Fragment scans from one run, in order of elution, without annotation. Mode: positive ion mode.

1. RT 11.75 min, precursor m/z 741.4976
741.494 <100>
721.531 <7>
599.497 <4>
720.501 <4>
454.220 <4>
581.367 <3>
600.498 <3>
182.100 <2>
221.126 <2>
739.474 <2>
235.125 <2>
251.123 <2>
233.026 <2>
739.109 <2>

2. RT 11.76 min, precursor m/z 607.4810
215.048 <100>
271.109 <72>
289.129 <15>
289.111 <12>
605.396 <11>
449.227 <10>
228.075 <9>
588.385 <9>
299.061 <9>
605.496 <7>
301.290 <6>

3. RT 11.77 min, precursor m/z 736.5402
719.510 <100>
720.526 <33>
593.380 <29>
594.377 <22>
721.519 <15>
580.356 <10>
579.354 <9>
575.501 <7>
327.080 <5>
271.110 <5>
733.565 <5>
718.494 <5>
719.244 <5>
723.550 <5>

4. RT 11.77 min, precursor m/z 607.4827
271.105 <100>
215.048 <91>
272.111 <24>
215.083 <20>
290.141 <13>
344.971 <10>
605.479 <9>
605.542 <9>
450.274 <8>
489.303 <8>
301.154 <7>
355.063 <7>
561.516 <6>
605.439 <6>

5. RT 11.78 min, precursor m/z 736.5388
719.514 <100>
720.521 <46>
593.369 <42>
594.376 <18>
721.520 <16>
579.354 <15>
467.242 <13>
327.076 <9>
453.219 <8>
595.394 <7>
733.477 <7>
580.366 <6>
722.513 <5>
233.191 <4>

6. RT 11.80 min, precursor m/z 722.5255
579.362 <100>
705.497 <85>
453.216 <69>
706.502 <55>
580.362 <31>
719.515 <27>
327.082 <24>
707.487 <23>
593.381 <14>
581.369 <11>
720.530 <11>
409.758 <10>
705.807 <10>
328.079 <9>

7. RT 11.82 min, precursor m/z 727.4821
727.482 <100>
725.546 <6>
581.367 <4>
584.478 <4>
580.359 <3>
685.434 <3>
707.509 <2>
725.495 <2>
561.484 <2>
287.160 <2>
386.222 <2>
681.426 <2>
582.387 <2>
683.454 <2>

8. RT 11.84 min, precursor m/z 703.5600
703.552 <100>
579.362 <37>
686.545 <28>
453.215 <20>
701.229 <20>
327.079 <20>
575.342 <18>
598.387 <18>
589.477 <17>
596.881 <16>
701.529 <16>
533.354 <16>
433.309 <16>
404.981 <15>

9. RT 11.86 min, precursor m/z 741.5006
741.497 <100>
720.520 <5>
721.529 <4>
580.362 <2>
594.379 <2>
739.500 <2>
739.677 <2>
350.734 <2>
722.534 <1>
603.540 <1>
379.189 <1>
599.502 <1>
688.378 <1>
310.322 <1>

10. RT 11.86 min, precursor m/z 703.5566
703.549 <100>
579.370 <46>
453.212 <21>
589.492 <19>
438.285 <17>
669.503 <17>
561.481 <16>
341.195 <15>
223.080 <14>
300.067 <13>
291.210 <13>
699.671 <13>
241.102 <12>
359.025 <12>

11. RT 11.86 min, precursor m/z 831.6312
831.636 <100>
310.288 <16>
267.038 <14>
829.424 <14>
776.516 <13>
785.421 <13>
828.480 <13>
767.580 <13>
380.349 <11>
353.264 <11>
267.086 <10>
194.095 <10>
236.034 <10>
717.480 <10>

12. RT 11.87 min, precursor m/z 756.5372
224.038 <100>
184.074 <33>
209.013 <33>
696.539 <24>
308.265 <20>
234.115 <19>
563.382 <18>
573.356 <18>
478.332 <18>
641.522 <18>
250.118 <17>
753.570 <17>
754.971 <15>
594.379 <15>

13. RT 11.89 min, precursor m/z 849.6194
849.625 <100>
720.526 <15>
251.130 <15>
429.093 <13>
533.991 <13>
299.076 <13>
727.460 <11>
682.244 <10>
785.489 <9>
288.265 <9>
570.385 <9>
211.091 <8>
809.008 <8>
807.981 <8>

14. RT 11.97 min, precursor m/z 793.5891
793.594 <100>
179.180 <16>
321.171 <13>
790.077 <11>
789.558 <10>
496.982 <10>
607.504 <9>
729.533 <8>
195.104 <8>
621.484 <8>
738.718 <8>
575.315 <7>
728.395 <7>
736.684 <7>

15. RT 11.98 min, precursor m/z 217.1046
217.103 <100>
175.128 <24>
199.123 <13>
185.092 <5>

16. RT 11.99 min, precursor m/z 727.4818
727.486 <100>
725.550 <38>
471.320 <26>
725.496 <23>
371.237 <22>
277.216 <17>
670.512 <17>
364.369 <16>
658.185 <15>
390.419 <15>
558.366 <14>
314.248 <13>
329.191 <12>
685.416 <12>

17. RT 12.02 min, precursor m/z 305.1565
305.159 <100>
303.157 <11>
232.206 <10>
224.111 <9>
285.292 <7>
219.063 <6>
259.154 <6>
303.132 <5>
229.046 <5>
303.275 <4>
235.905 <4>
216.133 <4>
302.358 <4>

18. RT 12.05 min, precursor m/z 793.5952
793.591 <100>
513.354 <14>
514.359 <13>
608.476 <9>
621.495 <9>
725.556 <8>
607.472 <7>
731.461 <7>
791.523 <7>
491.362 <6>
593.366 <5>
599.514 <5>
697.593 <5>
775.445 <5>

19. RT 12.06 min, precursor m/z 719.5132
719.514 <100>
594.378 <80>
579.358 <66>
717.447 <63>
453.224 <50>
593.373 <42>
717.587 <31>
578.523 <29>
467.232 <27>
327.081 <26>
705.503 <25>
602.550 <17>
682.524 <16>
580.367 <15>

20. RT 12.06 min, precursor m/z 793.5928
793.594 <100>
492.359 <13>
513.362 <9>
621.497 <9>
195.102 <9>
791.537 <8>
611.503 <8>
726.561 <8>
324.191 <8>
245.228 <7>
371.101 <7>
375.004 <7>
241.245 <7>
585.473 <7>

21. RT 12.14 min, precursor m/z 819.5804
222.013 <100>
226.951 <45>
216.925 <28>
621.481 <21>
731.458 <17>
599.492 <17>
575.488 <13>
817.552 <13>
765.678 <11>
784.508 <11>
545.792 <11>
784.235 <10>
603.536 <10>
719.445 <10>

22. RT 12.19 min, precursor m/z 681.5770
385.304 <100>
681.572 <62>
349.287 <55>
367.294 <43>
368.278 <35>
663.557 <20>
403.312 <20>
646.547 <18>
350.265 <16>
359.022 <15>
404.336 <14>
235.205 <14>
322.271 <14>
386.310 <13>

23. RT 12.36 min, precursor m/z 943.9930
943.995 <100>
831.236 <11>
355.012 <10>
904.778 <10>
272.900 <8>
685.273 <8>
250.938 <8>
775.427 <7>
262.920 <7>
667.314 <7>
547.836 <7>
940.056 <7>
505.182 <7>
354.804 <6>

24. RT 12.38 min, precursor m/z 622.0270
622.027 <100>
540.009 <27>
430.778 <22>
339.749 <20>
474.906 <15>
421.322 <14>
320.843 <14>
384.168 <13>
482.669 <13>
258.919 <13>
416.841 <13>
422.729 <13>
473.055 <13>
550.623 <13>

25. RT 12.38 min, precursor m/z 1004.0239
943.993 <100>
945.006 <26>
972.808 <24>
768.365 <21>
338.190 <17>
384.953 <17>
884.227 <15>
811.650 <15>
327.902 <13>
818.320 <13>
946.008 <13>
258.985 <12>
839.287 <12>
933.499 <12>

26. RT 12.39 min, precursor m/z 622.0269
622.026 <100>
541.010 <20>
508.194 <15>
425.225 <14>
473.721 <14>
562.656 <13>
479.999 <13>
508.688 <12>
455.675 <11>
575.626 <11>
225.037 <11>
589.636 <11>
421.946 <10>
588.643 <10>

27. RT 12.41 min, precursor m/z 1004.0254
943.990 <100>
944.989 <30>
774.460 <17>
764.143 <17>
723.616 <17>
252.868 <16>
332.931 <14>
946.013 <14>
988.380 <13>
854.564 <13>
960.575 <12>
837.096 <12>
279.900 <12>
556.828 <11>

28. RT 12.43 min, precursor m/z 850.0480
807.998 <100>
705.767 <17>
448.791 <15>
248.902 <12>
483.705 <12>
308.767 <12>
810.039 <12>
667.733 <11>
572.044 <10>
705.555 <10>
809.015 <10>
316.907 <9>
549.837 <8>
598.224 <8>

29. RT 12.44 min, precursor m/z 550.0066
341.955 <100>
494.194 <98>
417.208 <97>
334.174 <90>
492.808 <90>
442.949 <86>
493.778 <82>
531.198 <79>
468.783 <77>
356.437 <75>
423.742 <71>
449.710 <71>
486.687 <69>
222.953 <63>

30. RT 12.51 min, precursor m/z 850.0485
808.001 <100>
809.041 <21>
708.728 <20>
809.993 <19>
522.380 <18>
492.837 <15>
418.737 <15>
566.725 <15>
704.828 <14>
589.119 <13>
444.830 <11>
686.370 <11>
555.732 <11>
597.344 <11>

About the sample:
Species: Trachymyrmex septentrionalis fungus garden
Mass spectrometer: maXis
Study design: Fungus garden samples from the ant Trachymyrmex septentrionalis were collected at several sites and extracted for untargeted LC-MS/MS. The data serve as a test set for the Network Annotation Propagation tool, with no experimental comparison.
Sample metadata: extract: dichloromethane/methanol; method: C18 reversed phase, ESI, maXis Q-TOF; material: fungus garden
Data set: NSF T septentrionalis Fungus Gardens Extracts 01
